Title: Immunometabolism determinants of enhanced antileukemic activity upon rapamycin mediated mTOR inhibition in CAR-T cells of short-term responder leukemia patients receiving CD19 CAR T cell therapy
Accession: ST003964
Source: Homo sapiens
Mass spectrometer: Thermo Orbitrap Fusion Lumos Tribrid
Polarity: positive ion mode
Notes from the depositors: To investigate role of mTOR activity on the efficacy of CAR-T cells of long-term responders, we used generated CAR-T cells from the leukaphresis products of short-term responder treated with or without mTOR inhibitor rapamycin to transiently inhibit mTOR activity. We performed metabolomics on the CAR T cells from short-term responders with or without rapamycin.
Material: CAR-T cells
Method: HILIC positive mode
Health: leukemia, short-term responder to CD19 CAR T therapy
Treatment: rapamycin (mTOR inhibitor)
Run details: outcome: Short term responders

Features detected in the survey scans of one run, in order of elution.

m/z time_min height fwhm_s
655.565 8.50 1.9e5 6
625.519 8.51 5.9e5 6
473.265 8.51 1.6e5 5
123.080 8.51 1.2e5 2
170.129 8.52 5.0e5 7
73.076 8.52 3.5e5 4
814.558 8.52 1.7e5 6
778.559 8.52 1.7e5 4
630.553 8.53 3.7e5 7
129.102 8.54 5.2e5 2
327.141 8.54 4.8e5 4
95.060 8.54 3.1e5 4
265.177 8.54 3.0e5 9
599.504 8.54 2.7e5 5
788.543 8.54 1.9e5 5
118.086 8.54 1.7e5 8
392.246 8.54 1.6e5 29
309.123 8.54 1.4e5 7
790.558 8.55 7.5e5 5
603.535 8.55 7.5e5 5
81.045 8.55 7.0e5 30
125.107 8.55 6.8e5 7
605.550 8.55 6.7e5 5
269.088 8.55 5.2e5 5
130.159 8.55 4.9e5 12
106.086 8.55 2.3e5 19
291.070 8.55 2.2e5 4
601.518 8.55 1.7e5 5
267.207 8.55 1.6e5 22
880.590 8.55 1.2e5 4
762.528 8.55 1.2e5 5
144.113 8.55 1.2e5 9
83.060 8.56 1.5e6 21
117.113 8.56 4.6e5 2
262.086 8.56 4.2e5 32
251.070 8.56 3.8e5 9
377.146 8.56 2.5e5 4
87.092 8.56 1.5e5 40
124.087 8.57 8.4e5 11
86.096 8.57 5.4e5 7
156.984 8.57 3.9e5 3
577.519 8.57 3.3e5 4
153.090 8.57 2.0e5 3
575.504 8.57 1.3e5 4
158.981 8.57 1.2e5 3
85.076 8.59 1.5e6 4
95.060 8.62 2.9e5 10
121.966 8.66 2.9e5 4
120.982 8.66 1.9e5 4
123.964 8.66 1.6e5 4
111.055 8.67 2.4e5 4
122.980 8.68 1.2e5 4
125.071 8.69 2.1e5 5
103.955 8.70 4.5e5 4
120.982 8.70 3.2e5 2
111.055 8.71 3.7e5 2
156.113 8.71 2.3e5 4
85.076 8.72 1.5e5 8
106.086 8.73 4.5e5 6
393.051 8.74 2.1e5 11
75.100 8.75 2.6e5 6
365.550 8.75 1.8e5 13
555.055 8.76 1.9e5 12
338.050 8.77 9.5e5 12
283.050 8.77 5.4e5 11
336.053 8.77 3.9e5 12
499.057 8.77 2.5e5 10
556.054 8.77 1.6e5 8
312.547 8.77 1.3e5 11
179.041 8.78 1.4e6 10
709.073 8.78 1.3e6 10
285.047 8.78 8.8e5 11
553.059 8.78 3.6e5 13
707.076 8.78 3.4e5 10
551.062 8.78 3.1e5 11
289.041 8.78 1.9e5 11
497.060 8.78 1.6e5 11
120.102 8.78 1.6e5 14
418.554 8.78 1.6e5 9
660.064 8.78 1.5e5 10
366.549 8.78 1.5e5 12
445.055 8.78 1.5e5 12
71.037 8.78 1.4e5 10
177.044 8.79 1.4e6 10
717.060 8.79 1.4e6 10
340.047 8.79 7.3e5 11
287.044 8.79 5.6e5 11
552.060 8.79 4.4e5 11
181.038 8.79 4.1e5 11
554.057 8.79 3.7e5 10
446.054 8.79 3.2e5 11
342.044 8.79 2.8e5 11
122.980 8.79 2.8e5 6
339.049 8.79 2.7e5 11
444.057 8.79 2.6e5 11
391.054 8.79 2.0e5 11
550.063 8.79 2.0e5 10
721.054 8.79 1.7e5 11
364.552 8.79 1.6e5 11
501.054 8.79 1.6e5 10
607.060 8.79 1.6e5 11
337.052 8.79 1.5e5 11
605.063 8.79 1.4e5 11
419.552 8.79 1.4e5 11
341.046 8.79 1.3e5 11
658.067 8.79 1.3e5 10
417.555 8.79 1.3e5 9
103.131 8.80 1.4e5 6
144.988 8.81 3.0e5 9
144.989 8.81 2.8e5 12
122.096 8.81 2.4e5 2
121.966 8.82 1.2e6 8
103.955 8.83 9.6e5 22
120.982 8.83 7.6e5 8
118.123 8.83 4.5e5 4
129.102 8.83 4.0e5 3
95.060 8.83 2.8e5 6
106.086 8.84 1.1e6 4
111.055 8.84 7.7e5 4
152.071 8.84 6.7e5 4
170.129 8.84 5.3e5 5
145.979 8.84 2.5e5 16
101.071 8.84 2.3e5 4
85.076 8.84 2.1e5 4
144.113 8.84 1.7e5 5
197.128 8.84 1.7e5 4
87.055 8.84 1.4e5 6
166.086 8.84 1.3e5 4
111.092 8.84 1.3e5 27
121.966 8.85 1.1e6 8
158.154 8.85 8.6e5 5
125.107 8.85 7.4e5 4
122.980 8.85 3.0e5 11
156.113 8.85 2.4e5 5
97.076 8.85 2.1e5 46
117.048 8.85 1.9e5 4
105.066 8.85 1.2e5 4
274.086 8.85 1.2e5 14
124.087 8.86 6.6e5 5
663.454 8.86 2.1e5 22
144.991 8.86 2.0e5 8
144.993 8.86 1.2e5 13
89.035 8.87 1.5e5 4
92.037 8.89 2.2e5 7
124.087 8.90 5.8e5 4
117.113 8.90 5.7e5 3
95.060 8.90 2.8e5 4
144.976 8.91 1.5e5 17
104.107 8.93 4.5e5 6
118.086 8.94 4.2e5 5
81.045 8.95 6.0e5 3
121.966 8.96 7.3e5 2
156.984 8.96 4.2e5 18
158.981 8.96 1.5e5 18
100.112 8.97 4.0e5 3
120.982 8.98 4.0e5 5
235.238 8.99 8.9e5 5
100.112 9.00 4.1e5 11
95.060 9.00 3.0e5 3
92.037 9.00 2.4e5 6
134.118 9.00 1.4e5 5
251.070 9.02 4.9e5 6
125.107 9.02 4.4e5 5
104.107 9.02 3.8e5 9
129.102 9.02 3.5e5 11
112.051 9.02 1.4e5 4
265.177 9.03 1.1e6 10
81.045 9.03 6.5e5 5
206.140 9.03 1.9e5 7
89.035 9.04 5.2e5 11
101.071 9.04 2.2e5 6
362.089 9.04 2.1e5 5
232.075 9.04 1.5e5 6
83.060 9.06 1.4e6 19
208.116 9.06 1.2e6 5
246.170 9.06 1.0e6 5
117.114 9.07 7.8e5 8
118.086 9.07 7.6e5 8
106.086 9.08 4.6e5 11
95.060 9.08 2.9e5 5
119.126 9.09 7.0e5 3
120.982 9.09 3.6e5 33
144.978 9.09 3.1e5 2
152.047 9.09 1.7e5 57
392.246 9.09 1.5e5 50
153.090 9.10 4.7e5 37
125.071 9.10 3.2e5 10
105.954 9.10 2.3e5 16
92.037 9.11 2.3e5 7
117.114 9.13 8.5e5 4
155.087 9.13 1.6e5 30
95.060 9.14 2.9e5 12
106.086 9.15 5.2e5 4
89.034 9.15 5.1e5 5
262.086 9.15 5.1e5 57
125.107 9.15 4.6e5 4
102.128 9.16 1.2e6 8
83.060 9.17 1.4e6 21
117.113 9.17 7.9e5 4
81.045 9.17 6.3e5 8
125.071 9.17 5.0e5 7
92.037 9.17 2.4e5 4
115.087 9.18 3.5e5 3
225.160 9.18 1.3e5 40
124.087 9.20 5.2e5 13
125.107 9.20 4.7e5 7
198.087 9.20 3.2e5 4
203.053 9.21 4.3e5 5
106.086 9.22 5.5e5 7
220.118 9.22 3.6e5 4
279.039 9.22 3.1e5 9
242.100 9.23 1.6e5 4
264.082 9.23 1.2e5 4
182.109 9.25 1.4e5 7
100.112 9.26 2.7e5 9
92.037 9.26 2.3e5 4
130.159 9.27 3.4e5 5
102.128 9.29 1.1e6 18
125.107 9.30 4.0e5 6
115.087 9.33 1.0e6 2
130.159 9.34 3.2e5 13
187.144 9.34 1.2e5 16
92.037 9.35 2.4e5 38
232.154 9.37 3.6e5 5
181.033 9.38 8.2e5 18
234.197 9.38 1.9e5 31
95.060 9.39 3.0e5 7
162.009 9.39 2.7e5 22
207.124 9.39 2.0e5 23
142.098 9.39 1.2e5 22
223.075 9.40 3.1e5 9
276.101 9.41 1.1e6 7
119.126 9.41 7.2e5 25
334.154 9.41 4.6e5 7
298.083 9.41 1.9e5 6
266.181 9.41 1.8e5 20
235.238 9.42 5.8e5 18
220.181 9.42 2.7e5 21
251.070 9.44 9.2e5 17
100.112 9.44 2.7e5 10
265.177 9.45 1.4e6 20
101.071 9.46 2.3e5 24
273.052 9.46 1.4e5 14
124.087 9.47 4.2e5 5
216.171 9.47 2.1e5 4
206.140 9.47 2.0e5 22
200.997 9.51 6.1e5 24
124.087 9.51 4.7e5 3
165.051 9.51 4.1e5 27
100.112 9.51 2.7e5 13
216.028 9.52 2.1e5 18
225.054 9.53 2.0e5 6
97.991 9.53 1.3e5 23
157.975 9.54 2.4e5 23
175.001 9.54 1.6e5 9
293.092 9.55 1.4e5 14
141.983 9.56 1.2e5 15
83.060 9.57 1.5e6 9
104.058 9.57 1.3e6 2
106.086 9.57 1.1e6 14
130.159 9.57 3.7e5 6
258.986 9.57 1.5e5 5
102.128 9.58 1.1e6 9
119.068 9.58 9.1e5 2
117.113 9.58 4.1e5 10
108.052 9.58 5.6e5 2
105.061 9.58 4.0e5 2
211.144 9.59 2.2e5 35
261.078 9.60 3.3e5 56
247.036 9.60 2.6e5 7
105.954 9.60 1.6e5 29
722.509 9.60 1.4e5 37
199.999 9.60 1.2e5 15
191.090 9.61 2.6e5 6
422.196 9.61 2.0e5 8
94.073 9.61 1.6e5 8
285.026 9.61 1.5e5 9
337.051 9.61 1.4e5 7
391.136 9.61 1.2e5 8
394.086 9.61 1.2e5 5
132.052 9.62 1.5e6 3
108.052 9.62 1.2e6 3
389.092 9.62 7.3e5 8
145.084 9.62 5.9e5 7
89.034 9.62 4.3e5 4
103.050 9.62 3.9e5 7
121.966 9.62 3.7e5 24
521.224 9.62 3.3e5 7
103.054 9.62 3.0e5 6
395.196 9.62 2.7e5 9
394.102 9.62 1.6e5 6
151.066 9.62 1.4e5 7
149.079 9.62 1.4e5 8
637.127 9.62 1.4e5 8
310.979 9.62 1.2e5 8
211.053 9.63 6.0e5 9
205.046 9.63 3.8e5 3
411.074 9.63 3.5e5 9
333.172 9.63 2.8e5 5
152.071 9.63 2.1e5 20
106.073 9.63 1.7e5 7
353.086 9.63 1.7e5 5
204.020 9.63 1.6e5 14
454.160 9.63 1.2e5 8
537.201 9.64 1.4e6 8
168.086 9.64 6.9e5 8
336.049 9.64 4.7e5 8
555.174 9.64 2.3e5 6
370.115 9.64 1.7e5 8
270.038 9.64 1.6e5 6
536.198 9.64 1.5e5 5
471.044 9.64 1.3e5 11
267.015 9.64 1.3e5 6
150.063 9.65 1.4e6 8
86.096 9.65 1.0e6 3
92.057 9.65 7.6e5 8
283.031 9.65 4.2e5 9
169.096 9.65 3.7e5 8
372.122 9.65 3.3e5 9
167.106 9.65 2.8e5 8
559.183 9.65 2.6e5 6
91.054 9.65 2.3e5 8
105.066 9.65 1.6e5 3
473.264 9.65 1.3e5 16
122.081 9.66 6.1e5 14
308.139 9.66 4.9e5 10
167.101 9.66 4.5e5 9
393.101 9.66 2.8e5 11
431.140 9.66 2.7e5 9
167.074 9.66 2.4e5 7
197.128 9.66 2.4e5 40
122.068 9.66 2.2e5 7
131.081 9.66 2.0e5 7
156.113 9.66 1.6e5 14
123.080 9.66 1.2e5 19
250.086 9.67 7.3e5 14
408.180 9.67 2.1e5 10
425.069 9.67 1.3e5 11
101.071 9.68 5.7e5 9
228.020 9.68 4.6e5 27
144.102 9.68 3.7e5 5
95.060 9.68 2.9e5 38
337.143 9.68 2.9e5 56
128.082 9.68 1.1e5 13
89.035 9.69 5.4e5 10
144.113 9.69 4.4e5 27
89.071 9.69 2.8e5 9
266.081 9.69 2.1e5 10
178.086 9.69 1.9e5 5
220.108 9.69 1.4e5 14
235.075 9.69 1.2e5 13
167.163 9.70 1.2e6 6
265.058 9.70 7.7e5 14
721.506 9.70 2.2e5 52
249.080 9.70 2.1e5 13
130.086 9.70 1.9e5 8
229.004 9.70 1.7e5 38
255.182 9.70 1.3e5 8
102.128 9.71 1.0e6 5
125.107 9.71 6.3e5 21
118.081 9.71 2.5e5 4
502.213 9.71 1.3e5 4
288.254 9.72 1.6e5 29
83.060 9.73 1.4e6 10
435.162 9.73 3.5e5 10
119.083 9.73 2.2e5 5
359.125 9.73 2.0e5 16
473.109 9.73 1.8e5 9
336.131 9.74 1.5e5 6
122.096 9.75 2.7e5 94
210.993 9.75 2.3e5 54
140.068 9.75 1.7e5 5
272.068 9.75 1.2e5 11
101.071 9.76 7.8e5 3
100.087 9.76 2.8e5 26
291.062 9.77 1.1e6 5
252.020 9.77 5.7e5 57
158.012 9.77 3.9e5 25
98.071 9.77 3.2e5 8
88.076 9.77 2.5e5 19
147.076 9.77 2.5e5 15
400.175 9.77 1.7e5 5
287.040 9.77 1.3e5 12
98.975 9.77 1.1e5 10
241.085 9.78 6.2e5 6
200.023 9.78 5.5e5 24
313.044 9.78 4.0e5 5
86.909 9.78 3.6e5 2
103.955 9.78 3.0e5 10
348.053 9.78 1.3e5 4
329.018 9.79 3.9e5 2
180.033 9.79 1.3e5 6
83.060 9.80 1.5e6 7
307.036 9.80 1.0e6 3
84.911 9.80 9.8e5 4
100.087 9.80 2.9e5 4
96.922 9.80 1.4e5 2
102.128 9.81 1.1e6 5
344.992 9.81 8.6e5 3
181.033 9.81 6.6e5 5
